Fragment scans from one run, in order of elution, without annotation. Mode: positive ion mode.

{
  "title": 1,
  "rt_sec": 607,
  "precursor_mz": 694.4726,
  "masses": [694.4786, 692.6406, 692.4546, 684.4922, 663.4610, 659.3080, 459.2100, 391.1878, 371.2442, 335.2278, 309.2800, 240.8046, 196.1417, 117.0939],
  "heights": [100, 6, 8, 6, 6, 6, 6, 5, 6, 7, 12, 6, 6, 12]
}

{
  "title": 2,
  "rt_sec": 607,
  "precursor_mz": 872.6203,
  "masses": [872.6106, 870.6719, 870.5850, 870.0746, 869.6291, 869.5734, 869.1048, 791.0446, 729.9985, 707.9824, 707.4796, 650.4258, 310.2781, 217.1051],
  "heights": [100, 9, 11, 7, 16, 10, 14, 7, 11, 7, 10, 7, 9, 7]
}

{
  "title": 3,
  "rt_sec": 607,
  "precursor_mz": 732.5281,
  "masses": [730.9950, 730.4935, 729.9971, 729.4928],
  "heights": [18, 46, 99, 100]
}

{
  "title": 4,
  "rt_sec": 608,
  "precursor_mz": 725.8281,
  "masses": [725.8314, 724.2480, 723.9948, 723.1005, 723.0231, 687.4440, 686.4393, 685.4351, 665.4577, 664.4534, 663.4597, 551.3292, 495.2683, 217.1112],
  "heights": [30, 13, 10, 5, 5, 12, 45, 100, 5, 7, 14, 5, 8, 4]
}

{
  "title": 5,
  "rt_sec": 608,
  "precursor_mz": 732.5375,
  "masses": [732.5359, 730.9971, 730.4980, 729.9954, 729.4963],
  "heights": [18, 19, 42, 100, 87]
}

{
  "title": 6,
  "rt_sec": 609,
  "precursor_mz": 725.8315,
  "masses": [725.8315, 724.2544, 724.1804, 723.9960, 723.4651, 706.1454, 687.4543, 686.4408, 685.4386, 663.4537, 607.4020, 551.3309, 429.2852, 309.2807],
  "heights": [86, 18, 14, 13, 9, 8, 14, 38, 100, 14, 6, 7, 6, 11]
}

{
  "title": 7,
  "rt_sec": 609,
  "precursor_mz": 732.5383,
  "masses": [732.5357, 730.9979, 730.4980, 729.9948, 729.4961],
  "heights": [27, 16, 48, 100, 80]
}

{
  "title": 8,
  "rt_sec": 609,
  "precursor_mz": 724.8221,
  "masses": [722.5147, 721.5190, 706.4730, 686.4397, 685.4333, 663.4439, 635.7455, 553.3429, 495.2759, 429.2769, 357.3452, 327.0832, 293.1859, 175.1322],
  "heights": [8, 9, 9, 45, 100, 9, 7, 7, 8, 7, 7, 8, 7, 8]
}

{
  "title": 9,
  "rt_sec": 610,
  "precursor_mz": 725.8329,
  "masses": [725.8275, 724.2287, 723.8288, 723.7074, 723.5154, 723.1843, 722.5105, 717.9594, 687.4540, 686.4350, 685.4374, 679.4791, 309.2759, 115.0780],
  "heights": [100, 18, 8, 15, 13, 8, 12, 11, 9, 33, 80, 10, 26, 9]
}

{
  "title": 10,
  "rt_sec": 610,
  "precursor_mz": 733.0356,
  "masses": [733.0419, 731.4966, 730.9868, 730.5017, 730.1642, 729.9978, 729.6920, 729.4925, 706.7974, 706.1645, 195.1526, 157.1022],
  "heights": [40, 9, 15, 51, 7, 100, 4, 88, 5, 4, 5, 4]
}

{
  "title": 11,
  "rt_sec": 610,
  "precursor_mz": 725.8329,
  "masses": [725.8337, 724.2450, 723.4990, 707.8422, 706.4935, 695.4781, 687.4594, 686.4359, 686.3774, 685.4390, 641.3568, 309.2808, 247.8351, 164.0972],
  "heights": [100, 23, 23, 6, 6, 6, 6, 23, 6, 39, 5, 6, 8, 6]
}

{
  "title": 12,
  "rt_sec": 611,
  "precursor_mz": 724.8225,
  "masses": [724.8259, 722.5275, 721.5110, 686.7987, 686.4344, 685.4305, 680.6112, 663.4601, 607.3800, 429.2821, 309.2736, 286.8572, 247.8310, 228.8130],
  "heights": [70, 20, 18, 19, 39, 100, 19, 20, 18, 21, 25, 18, 40, 17]
}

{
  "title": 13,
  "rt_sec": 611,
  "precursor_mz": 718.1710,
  "masses": [716.4882, 716.1634, 715.4914, 714.9770, 714.4922, 685.9783, 685.4658, 570.2752, 408.7582, 309.2818, 244.1659, 233.1770, 99.0809, 81.0310],
  "heights": [100, 18, 42, 25, 12, 12, 34, 13, 12, 21, 14, 13, 19, 21]
}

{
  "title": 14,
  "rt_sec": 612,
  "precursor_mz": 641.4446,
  "masses": [641.4441, 639.2896, 637.9489, 622.9855, 587.0108, 537.0303, 414.9864, 339.1616, 301.0145, 297.2858, 283.2575, 261.1231, 151.0417, 86.0032],
  "heights": [100, 6, 15, 6, 6, 6, 12, 6, 6, 7, 7, 8, 7, 10]
}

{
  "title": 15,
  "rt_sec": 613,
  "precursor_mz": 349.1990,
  "masses": [347.2362, 347.1675, 347.0934, 347.0319, 333.2884, 332.1906, 292.1593, 289.0269, 266.0198, 221.1134],
  "heights": [48, 100, 36, 56, 38, 44, 44, 62, 48, 34]
}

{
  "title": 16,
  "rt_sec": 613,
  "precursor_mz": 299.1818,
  "masses": [299.1835, 297.2559, 283.1761, 268.1850, 253.1827, 233.0762, 230.9892, 185.8770, 184.8927, 180.1175, 173.0619, 89.0595],
  "heights": [100, 12, 11, 6, 8, 6, 8, 11, 7, 10, 7, 7]
}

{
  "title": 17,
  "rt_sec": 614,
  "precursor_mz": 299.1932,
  "masses": [297.1151, 283.1718, 277.0033, 240.2332, 238.1307, 229.0993, 185.0589, 175.0786, 129.9858, 90.9740, 89.0551],
  "heights": [55, 64, 55, 55, 100, 48, 76, 64, 85, 70, 79]
}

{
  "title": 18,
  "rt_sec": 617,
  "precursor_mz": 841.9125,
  "masses": [841.9136, 840.2665, 840.0638, 838.5556, 837.5995, 772.0367, 757.9995, 746.5381, 699.9532, 641.4860, 568.8767, 441.2294, 322.7258, 209.0258],
  "heights": [100, 15, 16, 13, 13, 19, 13, 13, 17, 15, 13, 14, 21, 14]
}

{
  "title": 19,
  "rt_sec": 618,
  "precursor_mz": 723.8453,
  "masses": [721.4561, 721.1485, 685.4678, 685.4322, 563.3579, 447.2858, 427.8811, 273.1895, 273.1699, 257.1159, 244.1597, 237.8162, 228.8150, 117.0844],
  "heights": [33, 42, 79, 100, 53, 34, 36, 54, 36, 38, 33, 31, 54, 31]
}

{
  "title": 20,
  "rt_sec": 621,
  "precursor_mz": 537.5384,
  "masses": [537.5359, 535.3513, 535.3140, 535.2641, 519.5144, 494.9983, 489.7967, 305.1421, 299.3062, 283.2826, 282.2801, 281.2940, 203.0495, 137.0448],
  "heights": [100, 5, 10, 8, 7, 7, 11, 5, 38, 29, 92, 22, 9, 5]
}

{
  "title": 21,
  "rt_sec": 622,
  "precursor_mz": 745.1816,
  "masses": [745.1766, 743.5418, 743.2098, 743.1708, 742.7226, 742.5456, 742.1147, 726.5085, 725.8238, 725.4835, 628.1252, 305.8715, 247.1557, 173.0840],
  "heights": [100, 10, 7, 9, 7, 7, 10, 10, 11, 10, 8, 7, 7, 7]
}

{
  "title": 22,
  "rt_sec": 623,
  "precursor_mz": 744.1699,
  "masses": [744.1679, 742.5172, 742.3151, 741.3775, 740.8518, 659.4838, 637.7491, 604.5237, 475.7987, 418.2875, 305.1596, 277.9575, 140.0784, 123.0399],
  "heights": [100, 40, 23, 23, 21, 27, 38, 24, 24, 24, 24, 24, 20, 24]
}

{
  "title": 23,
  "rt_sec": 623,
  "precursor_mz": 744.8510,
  "masses": [744.8441, 743.0420, 742.8644, 742.5099, 726.1699, 725.8582, 725.8214, 701.5506, 679.4410, 674.6160, 579.3536, 351.2188, 280.8607, 248.1693],
  "heights": [100, 12, 16, 18, 18, 11, 12, 11, 11, 11, 12, 15, 10, 10]
}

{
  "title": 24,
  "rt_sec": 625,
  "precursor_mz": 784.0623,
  "masses": [784.0693, 782.5347, 782.0358, 781.5089, 781.0513, 780.5138, 745.1721, 739.2519, 725.8352, 725.1858, 299.2291, 288.1899, 231.0848, 124.0909],
  "heights": [100, 24, 34, 20, 13, 18, 12, 19, 16, 12, 14, 12, 12, 20]
}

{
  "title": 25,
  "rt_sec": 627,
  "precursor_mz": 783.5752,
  "masses": [783.5728, 781.5313, 781.0961, 780.5355, 779.5266, 739.4862, 738.7734, 726.1603, 725.8232, 725.4927, 432.9091, 234.8320, 217.1104, 176.7918],
  "heights": [100, 22, 17, 31, 14, 11, 16, 11, 17, 34, 10, 12, 12, 12]
}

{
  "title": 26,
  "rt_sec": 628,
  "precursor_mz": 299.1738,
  "masses": [297.2455, 297.1811, 283.1680, 256.9764, 255.1514, 90.9758],
  "heights": [100, 71, 61, 68, 77, 61]
}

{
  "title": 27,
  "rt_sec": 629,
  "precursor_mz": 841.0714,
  "masses": [841.0667, 839.5301, 839.3724, 838.5729, 838.0763, 837.5309, 836.8701, 774.5312, 675.3439, 487.3270, 311.2951, 295.1622, 249.9713, 200.1449],
  "heights": [90, 38, 38, 61, 100, 56, 72, 40, 32, 32, 37, 36, 34, 31]
}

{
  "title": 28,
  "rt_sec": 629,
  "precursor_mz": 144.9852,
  "masses": [131.9613, 123.9701, 121.9667],
  "heights": [14, 5, 100]
}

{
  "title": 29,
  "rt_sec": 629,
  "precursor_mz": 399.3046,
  "masses": [399.3053, 397.2903, 397.0621, 353.6803, 310.1382, 297.1665, 241.9240, 233.0836, 198.0456, 179.0712, 135.9679, 123.0474, 90.9750, 75.9247],
  "heights": [100, 10, 3, 3, 3, 4, 3, 3, 4, 2, 3, 5, 3, 3]
}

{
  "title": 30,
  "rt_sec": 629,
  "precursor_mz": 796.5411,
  "masses": [796.5447, 794.5675, 794.0268, 749.0080, 745.5144, 745.1740, 744.8372, 502.0658, 452.8095, 409.7703, 320.8581, 301.6933, 191.9510, 132.9853],
  "heights": [100, 15, 12, 12, 33, 9, 11, 10, 8, 9, 8, 9, 8, 12]
}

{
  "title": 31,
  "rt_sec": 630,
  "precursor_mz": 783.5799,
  "masses": [783.5762, 781.5623, 781.3932, 780.8201, 780.0453, 779.9836, 775.5587, 742.5081, 580.4180, 368.9122, 305.1407, 195.8069, 186.1201, 124.0889],
  "heights": [100, 7, 8, 11, 9, 14, 7, 7, 7, 7, 9, 6, 6, 11]
}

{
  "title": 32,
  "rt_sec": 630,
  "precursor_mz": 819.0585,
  "masses": [819.0640, 817.0409, 816.9860, 816.2256, 815.5576, 815.0435, 794.8104, 783.5282, 745.1754, 744.8613, 739.5181, 534.8500, 430.0017, 224.9987],
  "heights": [100, 27, 17, 14, 17, 15, 14, 14, 14, 23, 22, 15, 16, 15]
}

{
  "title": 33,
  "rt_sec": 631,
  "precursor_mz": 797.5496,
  "masses": [797.5568, 795.5237, 794.6623, 762.8150, 758.1290, 745.8444, 745.5057, 745.1663, 701.9803, 372.0175, 323.1553, 309.2727, 259.1254, 254.9984],
  "heights": [100, 14, 15, 17, 16, 15, 27, 15, 14, 16, 14, 15, 13, 16]
}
